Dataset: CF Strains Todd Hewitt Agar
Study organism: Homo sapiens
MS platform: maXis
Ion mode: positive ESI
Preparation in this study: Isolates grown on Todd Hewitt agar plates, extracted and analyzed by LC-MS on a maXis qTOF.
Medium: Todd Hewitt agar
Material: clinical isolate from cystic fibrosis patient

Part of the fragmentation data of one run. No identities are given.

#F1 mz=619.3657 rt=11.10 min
m_z = [619.3639,176.0665,617.5898,213.0123,258.1481,339.1051,162.0474,459.2646,556.9863,226.9525,156.8215,372.1111,267.1102,491.3044,176.0928,339.3358,531.3212,249.1820,616.5707,617.4797,281.2066,317.1460,517.4645,277.9426,301.2255,180.0614,273.1316,289.1762,313.1826,406.8541,616.4933,263.1902,268.8186,532.4031,617.3800,124.0895]
h = [1.00,0.18,0.18,0.15,0.15,0.14,0.14,0.13,0.13,0.13,0.13,0.13,0.12,0.12,0.12,0.11,0.11,0.10,0.10,0.10,0.10,0.10,0.10,0.10,0.10,0.10,0.10,0.09,0.09,0.09,0.09,0.09,0.09,0.09,0.09,0.09]

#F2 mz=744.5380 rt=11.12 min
m_z = [744.5344,742.5185,632.4086,603.5234,685.5357,700.4083,243.0298,186.1301,705.6074,120.9849,510.7993,239.9068,741.5063,309.1510,123.1152,301.9132,251.0900,487.3305,633.4123,520.3368,391.3556,491.1559,741.3223,205.0861,261.1759,281.2474,608.4120,164.0052,483.1704,741.5811,308.2988,653.4799,483.0132,633.3560,370.0595,457.0617]
h = [1.00,0.25,0.17,0.12,0.12,0.12,0.11,0.10,0.10,0.10,0.10,0.10,0.09,0.09,0.09,0.09,0.09,0.09,0.09,0.08,0.08,0.08,0.08,0.08,0.08,0.08,0.08,0.08,0.08,0.08,0.08,0.08,0.07,0.07,0.07,0.07]

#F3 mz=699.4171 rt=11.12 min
m_z = [699.4121,359.2015,524.3485,356.2105,646.0361,171.0986,435.1752,577.6213,133.0897,186.1219,639.7709,284.2726,352.2334,458.0865,552.5350,238.8549,473.2460,398.3116,455.3378,226.9543,395.8279,540.3097,294.9318,555.3938,696.5856,261.1663,560.9639,621.4159,198.0727,87.0424,160.9640,331.2160,415.2300,604.4077,132.1031,305.1931]
h = [1.00,0.10,0.09,0.09,0.09,0.09,0.09,0.08,0.08,0.08,0.08,0.08,0.08,0.07,0.07,0.07,0.07,0.07,0.07,0.07,0.07,0.07,0.07,0.07,0.07,0.07,0.07,0.07,0.07,0.06,0.06,0.06,0.06,0.06,0.06,0.06]

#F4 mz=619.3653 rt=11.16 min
m_z = [619.3622,616.5815,355.8881,616.8013,233.2324,309.3190,98.0610,256.9462,265.1393,573.3640,283.8506,337.0884,342.8871,286.9839,350.2627,416.2517,268.9727,162.0479,576.4183,227.8777,315.9197,356.0644,617.4030,386.1664,400.2065,577.5977,363.3067,462.4325,478.4456,369.1921,371.1963,527.3620,617.6227,175.9510,579.4243,358.9812]
h = [1.00,0.21,0.18,0.17,0.16,0.16,0.16,0.16,0.15,0.15,0.15,0.15,0.15,0.14,0.14,0.14,0.14,0.14,0.14,0.13,0.13,0.12,0.12,0.12,0.12,0.12,0.11,0.11,0.11,0.11,0.11,0.10,0.10,0.10,0.10,0.10]

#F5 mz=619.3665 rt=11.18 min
m_z = [619.3680,617.5074,176.0646,594.9015,617.3882,506.8450,431.1543,312.3053,270.9719,528.6324,617.5585,276.9239,415.1051,267.0204,438.0045,529.6293,453.8466,501.3819,226.9468,177.0101,184.8903,283.1145,565.3994,392.3321,178.0643,339.8610,473.9995,468.8245,120.0031,573.3620,341.1743,158.9704,178.1227,345.7721,500.3720,601.2507]
h = [1.00,0.18,0.15,0.15,0.15,0.14,0.14,0.14,0.13,0.13,0.12,0.12,0.12,0.12,0.11,0.11,0.11,0.11,0.11,0.11,0.10,0.10,0.10,0.10,0.10,0.10,0.10,0.09,0.09,0.09,0.09,0.08,0.08,0.08,0.08,0.08]

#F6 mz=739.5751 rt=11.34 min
m_z = [308.1517,575.4256,576.4326,244.1376,737.4863,251.0936,164.0048,346.1896,309.1564,280.1547,736.4937,735.4608,396.8215,139.0466,436.2689,305.1794,429.0802,101.9192,189.0926,572.4686,288.1248,420.2798,109.0997,715.1554,211.0591,354.9812,392.2615,736.4530,262.1729,133.0668,158.0217,290.1375,737.4362,308.1864,390.1652,570.3743]
h = [1.00,0.56,0.48,0.27,0.26,0.25,0.25,0.24,0.21,0.20,0.20,0.19,0.18,0.17,0.17,0.16,0.16,0.16,0.16,0.16,0.15,0.15,0.15,0.15,0.15,0.15,0.15,0.15,0.14,0.14,0.14,0.14,0.14,0.14,0.14,0.14]

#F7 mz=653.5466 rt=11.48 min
m_z = [264.1238,265.1221,282.1265,158.9622,150.0907,544.3771,225.0795,192.1376,432.2345,653.5442,143.8460,445.3029,546.3746,153.0660,458.9897,162.0531,197.0838,544.3467,176.0620,208.1359,262.1089,190.1467,650.4295,191.1458,236.1440,236.1227,363.9592,264.1888,163.1126,183.0164,218.1136,279.9159,396.3350,651.3991,168.1113,183.0810]
h = [1.00,0.27,0.23,0.22,0.17,0.17,0.17,0.16,0.16,0.15,0.15,0.14,0.14,0.13,0.13,0.13,0.13,0.13,0.13,0.13,0.13,0.13,0.12,0.12,0.12,0.12,0.12,0.12,0.11,0.11,0.11,0.11,0.11,0.11,0.11,0.11]

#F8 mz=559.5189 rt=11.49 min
m_z = [559.5158,515.3147,176.0666,404.8125,62.9452,190.0915,395.2583,271.2463,450.2964,516.3040,300.2057,158.9600,187.0586,297.3022,312.2975,416.2228,223.0123,389.2072,169.0475,196.8685,388.9131,162.0527,221.0898,308.9516,359.9456,270.9779,281.3039,556.4152,381.2517,87.0441,286.9836,300.9949,556.5746,326.1630,449.2895,451.2980]
h = [1.00,0.23,0.18,0.10,0.10,0.09,0.09,0.09,0.09,0.09,0.09,0.08,0.08,0.08,0.08,0.08,0.08,0.08,0.08,0.08,0.08,0.07,0.07,0.07,0.07,0.07,0.07,0.07,0.07,0.07,0.07,0.07,0.07,0.06,0.06,0.06]

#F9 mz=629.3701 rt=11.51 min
m_z = [629.3696,54.0623,428.1562,132.1002,288.9526,585.5261,586.3806,184.8892,406.7451,625.9109,626.4800,216.9192,302.9525,384.0579,512.9469,560.4061,298.0248,463.9491,239.0844,135.0003,180.0770,226.9516,266.1684,397.1205,568.0319,586.9873,203.1228,367.0582,571.3865,157.0828,268.8181,560.3402,158.9569,288.1557,312.0330,443.2932]
h = [1.00,0.15,0.15,0.15,0.15,0.14,0.14,0.14,0.14,0.14,0.14,0.13,0.13,0.13,0.12,0.12,0.12,0.12,0.12,0.12,0.11,0.11,0.11,0.11,0.11,0.11,0.11,0.11,0.11,0.11,0.11,0.11,0.10,0.10,0.10,0.10]

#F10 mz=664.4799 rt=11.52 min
m_z = [661.4677,662.4661,664.4825,225.0756,551.3499,603.4575,207.0638,489.3306,211.0581,197.1552,628.4001,608.6104,272.8979,365.2172,135.0017,162.0901,87.0419,620.1848,622.0229,99.0809,132.9859,158.9615,310.9909,311.2399,90.9765,308.9750,215.9991,327.2433,346.8873,455.9893,179.0699,233.1874,251.2003,254.0344,261.1824,311.3100]
h = [1.00,0.76,0.74,0.51,0.45,0.43,0.37,0.31,0.27,0.26,0.25,0.23,0.23,0.23,0.23,0.23,0.22,0.22,0.21,0.21,0.20,0.20,0.20,0.20,0.20,0.20,0.20,0.20,0.20,0.20,0.19,0.19,0.19,0.19,0.19,0.19]

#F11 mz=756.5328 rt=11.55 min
m_z = [756.5342,320.1484,711.3632,468.2077,226.9548,469.2966,258.1675,628.3370,90.9768,406.9507,551.1238,175.0394,713.0342,406.2813,197.0888,273.2140,87.0626,622.3915,395.0683,483.3794,387.0254,418.8058,538.3417,591.5298,712.3745,177.0704,180.9883,515.3237,420.9574,608.3914,641.3345,160.1149,282.1444,300.9912,194.9991,354.9429]
h = [1.00,0.34,0.24,0.21,0.21,0.21,0.21,0.20,0.19,0.19,0.19,0.18,0.18,0.17,0.17,0.17,0.16,0.16,0.16,0.16,0.16,0.16,0.16,0.16,0.16,0.15,0.15,0.15,0.15,0.15,0.15,0.15,0.15,0.15,0.14,0.14]

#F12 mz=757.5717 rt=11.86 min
m_z = [757.5721,645.4388,115.0807,675.4373,615.5383,712.4895,175.0346,260.1652,218.9200,325.1411,683.2922,403.2508,620.6783,533.3044,164.0100,195.0013,516.3048,332.1975,352.9430,418.7987,233.1718,266.9942,177.1185,269.9844,314.2165,515.3748,519.0820,233.0868,300.9955,419.9875,552.5356,646.4451,662.4653,669.7353,754.5884,293.2072]
h = [1.00,0.24,0.21,0.20,0.18,0.18,0.17,0.16,0.16,0.16,0.16,0.15,0.15,0.14,0.14,0.14,0.14,0.13,0.13,0.13,0.12,0.12,0.12,0.12,0.12,0.12,0.12,0.12,0.12,0.11,0.11,0.11,0.11,0.11,0.11,0.11]

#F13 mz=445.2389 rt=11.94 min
m_z = [445.2361,399.2337,342.1976,443.2882,176.0610,375.2463,341.1999,272.1334,353.2364,303.1326,195.0091,175.0296,188.0817,352.9674,379.2502,184.0684,158.0260,219.2102,106.9648,174.9417,241.1051,242.9266,295.1765,187.0009,305.1572,203.0577,208.8919,162.0497,183.1311,216.9293,204.9174,405.0192,107.9664,132.9837,253.1481,443.3812]
h = [1.00,0.33,0.27,0.27,0.24,0.23,0.22,0.22,0.20,0.19,0.19,0.19,0.18,0.18,0.18,0.17,0.16,0.16,0.15,0.14,0.14,0.14,0.14,0.13,0.13,0.13,0.13,0.13,0.13,0.13,0.12,0.12,0.12,0.11,0.11,0.11]

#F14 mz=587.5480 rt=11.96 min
m_z = [587.5472,362.1903,176.0702,228.9567,418.2495,175.0326,185.8810,216.9195,531.3724,322.9657,474.3144,538.5143,584.5565,311.2910,585.4508,140.9591,363.2126,449.4404,499.3633,200.9524,284.8163,291.1856,291.9799,162.9096,250.0469,313.0401,123.1132,569.2633,376.1501,475.3344,502.0590,413.4787,585.5493,447.6637,475.0693,337.9764]
h = [1.00,0.22,0.17,0.15,0.15,0.15,0.14,0.13,0.13,0.11,0.11,0.11,0.11,0.11,0.11,0.11,0.11,0.11,0.11,0.10,0.10,0.10,0.10,0.10,0.10,0.10,0.10,0.10,0.10,0.10,0.10,0.10,0.10,0.09,0.09,0.09]

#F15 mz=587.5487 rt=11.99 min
m_z = [587.5469,226.9523,158.9678,475.3127,211.0973,194.0319,382.8620,87.0463,93.0673,319.0414,182.9550,333.2612,216.9262,419.2594,585.4455,585.5865,180.8904,519.2601,162.0484,519.0155,532.3836,459.3187,250.9503,362.1855,474.3686,172.9662,175.0379,315.9703,533.3978,585.5138,155.0452,184.8907,305.9345,324.9019,334.0089,94.1309]
h = [1.00,0.22,0.19,0.13,0.12,0.12,0.12,0.11,0.11,0.11,0.11,0.11,0.11,0.11,0.11,0.11,0.10,0.10,0.10,0.10,0.10,0.10,0.10,0.10,0.10,0.09,0.09,0.09,0.09,0.09,0.09,0.09,0.09,0.09,0.09,0.09]

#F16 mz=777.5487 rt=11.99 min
m_z = [777.5513,775.5405,216.9310,717.5259,177.0677,124.0150,277.3018,453.3201,312.0483,384.0649,247.1543,403.1920,354.8946,247.9707,125.1310,184.2182,87.0463,405.4545,430.0745,380.0278,651.5375,189.0741,267.0859,318.1046,505.0040,227.9535,285.0976,312.9527,341.1567,665.4334,205.1096,203.1301,232.8963,162.0509,298.0307,333.0033]
h = [1.00,0.29,0.23,0.19,0.18,0.18,0.16,0.16,0.15,0.15,0.14,0.14,0.13,0.13,0.13,0.13,0.12,0.12,0.12,0.12,0.12,0.12,0.12,0.12,0.11,0.11,0.11,0.11,0.11,0.11,0.11,0.10,0.10,0.10,0.10,0.10]

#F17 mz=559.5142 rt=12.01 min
m_z = [559.5148,226.9519,515.3243,367.1962,343.1256,135.0036,295.9187,158.9698,216.9237,120.9890,291.0658,557.4841,557.3996,405.0039,516.3259,82.9465,149.0148,252.9652,442.3822,223.8827,201.8644,413.2467,513.2003,90.9748,229.0460,536.3508,554.3531,448.9920,513.3804,355.0551,203.0071,388.9008,492.3981,163.0004,387.2365]
h = [1.00,0.20,0.14,0.12,0.09,0.09,0.09,0.08,0.08,0.08,0.08,0.08,0.08,0.07,0.07,0.07,0.07,0.07,0.07,0.07,0.07,0.06,0.06,0.06,0.06,0.06,0.06,0.06,0.06,0.06,0.06,0.06,0.06,0.06,0.06]

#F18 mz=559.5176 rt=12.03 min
m_z = [559.5160,158.9602,516.3278,162.0511,216.9229,515.3206,166.0990,377.2182,115.0721,532.8817,90.9750,200.9649,150.0677,170.0549,175.0318,336.9278,218.9186,320.9427,123.1174,279.2706,519.4439,557.4399,388.2473,510.9701,537.0290,318.9869,177.0628,218.0442,231.0274,359.1996,198.9522,226.9483,150.9946,294.3654,546.4958,154.9877]
h = [1.00,0.20,0.20,0.14,0.13,0.12,0.11,0.10,0.10,0.10,0.10,0.10,0.09,0.09,0.09,0.09,0.09,0.09,0.09,0.09,0.08,0.08,0.08,0.08,0.07,0.07,0.07,0.07,0.07,0.07,0.07,0.07,0.07,0.07,0.07,0.07]

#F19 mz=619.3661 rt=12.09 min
m_z = [619.3697,573.3538,416.1218,616.5787,574.3760,254.8600,216.9202,186.8957,210.0466,176.0648,417.2865,574.2296,82.9465,228.1509,276.0575,177.0099,358.1492,173.0074,162.0482,369.7881,479.0588,548.9896,348.9988,459.3170,467.8043,575.3353,453.0079,601.4985,349.1660,177.1369,480.2299,135.8398,255.8988,617.4349,284.2626,416.9536]
h = [1.00,0.31,0.17,0.17,0.15,0.15,0.15,0.14,0.13,0.13,0.13,0.13,0.13,0.12,0.12,0.12,0.12,0.12,0.11,0.11,0.11,0.11,0.11,0.11,0.11,0.11,0.11,0.11,0.10,0.10,0.10,0.10,0.10,0.10,0.09,0.09]

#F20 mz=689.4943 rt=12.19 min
m_z = [689.4925,577.3680,162.0501,685.4366,308.8117,133.9877,197.0107,66.9126,115.0357,367.2879,571.1079,135.1130,314.8706,221.0453,216.9181,287.9710,633.4402,686.4348,193.0546,354.2355,218.9754,239.0666,516.2042,345.1873,218.9225,251.1475,337.8072,687.4669,95.0856,107.9625,566.1401,162.9979,176.0641,249.1321,352.8862,416.8717]
h = [1.00,0.26,0.12,0.09,0.09,0.09,0.08,0.08,0.07,0.07,0.07,0.07,0.07,0.07,0.07,0.07,0.07,0.07,0.07,0.07,0.07,0.06,0.06,0.06,0.06,0.06,0.06,0.06,0.06,0.06,0.06,0.06,0.06,0.06,0.06,0.06]

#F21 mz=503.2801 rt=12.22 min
m_z = [503.2842,308.2211,389.2926,66.8881,366.1567,183.0775,399.2338,175.0813,176.0664,168.9906,263.2321,434.2538,411.2726,203.1145,90.9766,252.8746,429.2969,162.0488,256.2639,133.9783,317.9572,175.0050,210.0459,190.0088,200.1000,457.2676,296.9966,342.2973,458.2766,161.0190,216.9149,347.1174,436.9756,184.8895,400.2733,375.2544]
h = [1.00,0.22,0.20,0.19,0.18,0.18,0.18,0.17,0.17,0.17,0.16,0.16,0.16,0.15,0.15,0.15,0.14,0.14,0.14,0.14,0.14,0.13,0.13,0.13,0.12,0.12,0.12,0.12,0.12,0.11,0.11,0.11,0.11,0.11,0.11,0.10]

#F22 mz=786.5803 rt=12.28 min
m_z = [786.5827,124.0870,784.5739,108.0882,162.0470,762.4955,382.0152,362.9261,415.2727,243.9935,216.9249,674.4424,704.9601,533.3428,587.3581,452.9549,673.4510,675.4729,776.1974,784.6250,313.0450,370.0960,226.9482,312.0610,342.8707,763.4949,606.4103,157.1251,207.1400,298.0968,243.9345,414.0300,508.2706,632.4529,731.5385,740.2746]
h = [1.00,0.17,0.17,0.14,0.14,0.12,0.12,0.11,0.11,0.11,0.11,0.11,0.11,0.11,0.10,0.10,0.10,0.10,0.10,0.10,0.10,0.10,0.10,0.09,0.09,0.09,0.09,0.09,0.09,0.09,0.09,0.09,0.09,0.09,0.09,0.09]

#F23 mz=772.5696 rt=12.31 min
m_z = [772.5754,362.9267,391.2854,216.9244,770.5128,336.2299,269.8308,227.8117,162.9931,769.0071,410.2587,424.3004,285.0877,430.9104,387.8088,770.5658,175.0345,189.0762,195.7908,298.0160,354.1950,519.3696,162.0504,183.0727,279.1777,335.4116,529.4137,548.4821,342.1660,133.0989,189.1609,243.9388,269.9745,322.2121,265.1420,245.8427]
h = [1.00,0.27,0.25,0.25,0.21,0.20,0.20,0.19,0.19,0.17,0.17,0.17,0.17,0.16,0.16,0.16,0.16,0.16,0.16,0.15,0.15,0.15,0.15,0.15,0.14,0.14,0.14,0.14,0.14,0.14,0.14,0.13,0.13,0.13,0.13,0.13]

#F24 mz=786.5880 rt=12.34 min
m_z = [786.5864,226.9487,784.5688,200.1215,394.2538,129.0554,651.0012,323.3136,316.2076,578.9346,701.0513,298.0966,319.2161,769.5406,514.9983,446.8079,713.1193,215.1695,386.9893,133.0882,311.9484,415.2244,783.4926,783.6505,216.9666,413.0682,348.8969,447.9726,132.1062,298.9796,316.0275,451.9576,476.2939,203.1249,200.9520,340.1484]
h = [1.00,0.16,0.13,0.12,0.11,0.10,0.10,0.10,0.10,0.10,0.09,0.09,0.09,0.09,0.09,0.09,0.09,0.09,0.09,0.08,0.08,0.08,0.08,0.08,0.08,0.08,0.08,0.08,0.08,0.08,0.08,0.08,0.08,0.07,0.07,0.07]

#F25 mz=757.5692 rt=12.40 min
m_z = [757.5699,226.9527,450.8773,515.3782,147.0739,150.0457,346.9774,396.8684,645.4269,181.9498,230.0401,624.8442,194.0891,420.8889,90.9747,298.0155,274.1810,360.0246,414.3268,115.0741,458.2903,327.9172,577.4392,647.4409,164.9249,371.2343,415.9834,313.1024,429.8787,646.4403,342.0148,428.0013,692.5342,153.0336,281.0938,512.3545]
h = [1.00,0.20,0.17,0.15,0.15,0.13,0.13,0.13,0.13,0.12,0.12,0.12,0.12,0.12,0.12,0.12,0.11,0.11,0.11,0.11,0.11,0.11,0.11,0.11,0.11,0.11,0.11,0.10,0.10,0.10,0.10,0.10,0.10,0.10,0.10,0.10]

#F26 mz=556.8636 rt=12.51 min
m_z = [226.9489,216.9243,218.1035,176.0680,101.0982,148.0368,116.8363,286.9846,553.6306,157.0889,298.0201,226.9939,553.3406,177.1162,284.8837,555.2455,414.9680,352.8092,369.9420,421.8195,397.9558,90.9761,134.0895,351.8465,388.9615,353.0818,422.9624,175.0376,184.8851,352.8951,174.0107,272.2795,191.9247,233.1692,284.9743,353.1640]
h = [1.00,0.72,0.43,0.40,0.38,0.34,0.33,0.33,0.33,0.33,0.32,0.32,0.32,0.31,0.31,0.31,0.31,0.30,0.30,0.30,0.29,0.28,0.28,0.28,0.28,0.28,0.28,0.27,0.27,0.27,0.26,0.26,0.25,0.25,0.25,0.25]

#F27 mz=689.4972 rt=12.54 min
m_z = [689.4948,577.3680,579.3907,686.4337,465.2465,578.3760,226.9512,176.0679,227.1613,200.9521,113.0637,135.0037,578.5255,326.8784,447.2430,235.0943,685.5600,106.9654,80.9473,208.8931,304.0070,387.2299,582.3185,577.4645,581.4650,587.4194,677.2728,350.9405,235.9119,242.2808,523.5029,307.2669,344.2655,419.0186,420.7824,158.9729]
h = [1.00,0.25,0.13,0.12,0.11,0.11,0.10,0.09,0.08,0.07,0.07,0.07,0.07,0.07,0.06,0.06,0.06,0.06,0.06,0.06,0.06,0.06,0.06,0.06,0.06,0.06,0.06,0.06,0.05,0.05,0.05,0.05,0.05,0.05,0.05,0.05]

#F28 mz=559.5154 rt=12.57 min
m_z = [559.5152,226.9529,216.9225,557.4394,515.3241,161.0195,176.0688,417.3391,317.7844,218.1058,409.3932,557.3826,469.3318,134.9991,162.0478,217.0853,158.9683,203.0811,296.9050,557.2679,139.0723,557.5790,224.9641,243.8642,284.8091,284.1586,470.8015,298.0344,311.2938,399.2365,518.3480,90.9788,200.9479,230.8733,499.4787,218.0794]
h = [1.00,0.20,0.17,0.17,0.15,0.12,0.12,0.12,0.11,0.11,0.10,0.09,0.09,0.09,0.09,0.09,0.09,0.09,0.09,0.08,0.08,0.08,0.08,0.08,0.08,0.07,0.07,0.07,0.07,0.07,0.07,0.07,0.07,0.07,0.07,0.07]

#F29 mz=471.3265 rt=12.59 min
m_z = [471.3285,134.0201,135.0039,189.1444,341.2140,200.9450,469.3771,336.9969,272.8169,436.8603,353.0209,172.9759,290.9170,410.8464,469.4455,242.9275,368.3481,454.2312,468.2900,181.1250,289.1194,355.0745,309.1859,344.4014,425.1849,162.0528,425.3530,193.0521,453.2953,175.0133,289.0822,344.2834,429.2610,175.0344]
h = [1.00,0.26,0.25,0.17,0.16,0.15,0.15,0.14,0.14,0.14,0.13,0.13,0.12,0.11,0.11,0.11,0.11,0.11,0.11,0.10,0.10,0.10,0.09,0.09,0.09,0.09,0.09,0.09,0.08,0.08,0.08,0.08,0.08,0.07]

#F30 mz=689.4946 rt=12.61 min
m_z = [689.4935,577.3680,226.9498,465.2524,686.4344,218.9229,90.9751,103.1269,242.2806,239.0917,242.0795,356.8939,448.9595,386.4125,133.0898,226.8916,577.4449,151.0826,175.0398,551.5031,555.0287,687.5641,579.3922,580.3913,619.3564,176.0647,216.9210,391.7689,687.4180,205.2400,352.7898,359.1583,603.3919,200.9509,278.7859,291.9082]
h = [1.00,0.26,0.19,0.18,0.18,0.15,0.15,0.15,0.15,0.14,0.14,0.14,0.14,0.13,0.13,0.12,0.12,0.12,0.12,0.12,0.12,0.12,0.12,0.12,0.11,0.11,0.11,0.11,0.11,0.11,0.11,0.11,0.11,0.10,0.10,0.10]

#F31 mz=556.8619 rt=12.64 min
m_z = [216.9225,226.9539,420.8857,419.0227,158.9672,363.0002,249.1140,90.9770,230.8645,553.8458,115.0743,454.9186,512.1442,242.2746,472.9613,216.0909,281.9016,555.2681,185.8782,471.4839,284.9705,388.9413,554.8687,133.0807,318.9411,354.0607,296.9979,176.0592,310.8350,163.0009,243.1510,252.9818,282.0751,490.9628,553.6251,204.0571]
h = [1.00,0.93,0.74,0.69,0.60,0.58,0.54,0.51,0.51,0.51,0.50,0.50,0.50,0.48,0.48,0.47,0.47,0.46,0.45,0.45,0.45,0.45,0.45,0.44,0.44,0.44,0.43,0.42,0.42,0.41,0.41,0.40,0.40,0.40,0.40,0.39]

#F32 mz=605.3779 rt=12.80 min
m_z = [537.3964,603.4068,538.3942,120.9887,537.2339,384.3346,177.0858,299.2822,242.1031,580.3646,355.0731,378.2017,540.3810,603.2670,539.3969,521.2873,203.1313,87.0438,295.2618,555.9538,430.9826,540.4272,322.8172,437.2368,433.2761,603.6527,533.3568,325.0283,439.3218,539.6280,540.9449,537.4543,603.5892]
h = [1.00,0.77,0.26,0.16,0.15,0.14,0.13,0.13,0.12,0.12,0.11,0.11,0.11,0.11,0.11,0.10,0.10,0.09,0.09,0.09,0.09,0.09,0.08,0.08,0.08,0.08,0.08,0.07,0.07,0.06,0.06,0.06,0.06]

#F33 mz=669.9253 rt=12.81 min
m_z = [537.3929,87.0456,666.7615,667.9684,233.1827,349.2573,409.2508,668.1020,291.2110,222.1366,309.2896,540.8755,538.3996,545.0676,514.5826,667.1209,669.9333,427.3052,667.4598,395.2570,228.9462,667.3828,455.9088,460.1973,531.3066,571.4484,625.3890,537.4551,511.6242,574.4700,667.5983,573.3365,603.4818,532.8748]
h = [1.00,0.20,0.17,0.15,0.15,0.15,0.15,0.14,0.13,0.12,0.12,0.12,0.12,0.12,0.11,0.11,0.11,0.11,0.10,0.10,0.10,0.09,0.09,0.09,0.09,0.08,0.08,0.08,0.08,0.07,0.07,0.07,0.07,0.07]

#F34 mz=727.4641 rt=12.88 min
m_z = [685.4279,686.4317,200.1148,687.4346,727.4662,229.1379,649.3902,526.1530,132.0997,615.4243,233.1666,120.9686,203.1163,669.3794,703.4503,164.0034,271.0577,453.9354,560.9594,216.9264,692.9382,687.7935,299.1538,489.0000,591.4244,177.1142,452.2766,457.1175,133.0817,263.9149,685.6992,485.2969,593.5825,642.9726,658.0918,226.9570]
h = [1.00,0.32,0.19,0.15,0.15,0.11,0.10,0.09,0.09,0.09,0.09,0.09,0.09,0.09,0.09,0.08,0.08,0.08,0.08,0.08,0.08,0.07,0.07,0.07,0.07,0.07,0.07,0.07,0.07,0.07,0.07,0.07,0.07,0.07,0.07,0.06]

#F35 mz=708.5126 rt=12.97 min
m_z = [607.3918,663.4548,551.3293,664.4617,495.2649,608.3972,552.3375,665.4554,609.3939,553.3298,496.2706,512.9822,200.9507,322.1701,294.2742,440.2152,133.0878,214.0157,553.4061,705.5211,502.3758,516.0981,323.1625,623.0193,497.2717,556.3750,289.9829,499.2794,664.5786,252.9664,286.1770,363.1750,439.1964,596.7026,361.8957,434.2977]
h = [1.00,0.68,0.67,0.57,0.40,0.28,0.26,0.14,0.12,0.11,0.10,0.09,0.08,0.08,0.08,0.08,0.08,0.08,0.07,0.07,0.07,0.07,0.07,0.07,0.06,0.06,0.06,0.06,0.06,0.06,0.06,0.06,0.06,0.06,0.06,0.06]

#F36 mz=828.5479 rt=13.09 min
m_z = [166.0996,165.1140,663.4584,352.8947,615.0173,167.0977,125.0710,551.3257,124.0855,441.1438,652.2074,283.2723,786.9855,489.8810,506.9670,106.9759,762.4929,169.0719,430.9613,760.4832,162.1018,354.8999,423.9742,125.0910,162.9989,242.2813,665.4534,397.2386,104.9888,127.0552,226.9463,317.0701,470.8766,410.8561,701.9342,452.2777]
h = [1.00,0.46,0.18,0.15,0.11,0.11,0.11,0.11,0.11,0.11,0.10,0.10,0.10,0.10,0.10,0.10,0.10,0.09,0.09,0.09,0.09,0.09,0.09,0.09,0.09,0.09,0.08,0.08,0.08,0.08,0.08,0.08,0.08,0.08,0.08,0.08]

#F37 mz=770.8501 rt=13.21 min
m_z = [226.9517,430.9066,362.9268,294.9398,498.8936,298.0223,143.0883,175.9531,430.9862,225.0113,504.9562,291.8700,542.9219,363.9323,111.0935,190.0884,363.3246,636.3297,58.0628,606.5487,692.8428,743.2324,767.5410,243.9350,150.8843,337.1860,709.1957,404.9238,507.1519,767.4071,158.9646,274.8690,432.8963,558.8506,164.0085,226.9238]
h = [1.00,0.42,0.42,0.33,0.15,0.15,0.14,0.13,0.13,0.13,0.12,0.12,0.12,0.11,0.11,0.11,0.10,0.10,0.10,0.10,0.10,0.10,0.10,0.09,0.09,0.09,0.09,0.09,0.09,0.09,0.09,0.09,0.09,0.09,0.09,0.09]

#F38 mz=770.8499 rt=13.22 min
m_z = [226.9507,294.9432,362.9266,158.9651,430.9140,184.0718,227.9539,140.0680,90.9768,164.0128,713.3538,162.0501,412.8515,224.9254,686.4440,692.7606,724.5161,425.7320,200.9535,262.8556,227.0082,129.9980,374.9281,420.8796,572.8344,635.0129,766.6324,203.0046,242.9306,302.0583,362.9807,455.0027,578.5245,286.9703,298.9774,113.8788]
h = [1.00,0.36,0.32,0.28,0.28,0.17,0.16,0.13,0.12,0.12,0.12,0.11,0.10,0.10,0.10,0.10,0.10,0.10,0.09,0.09,0.09,0.09,0.09,0.09,0.08,0.08,0.08,0.08,0.08,0.08,0.08,0.08,0.08,0.08,0.08,0.08]
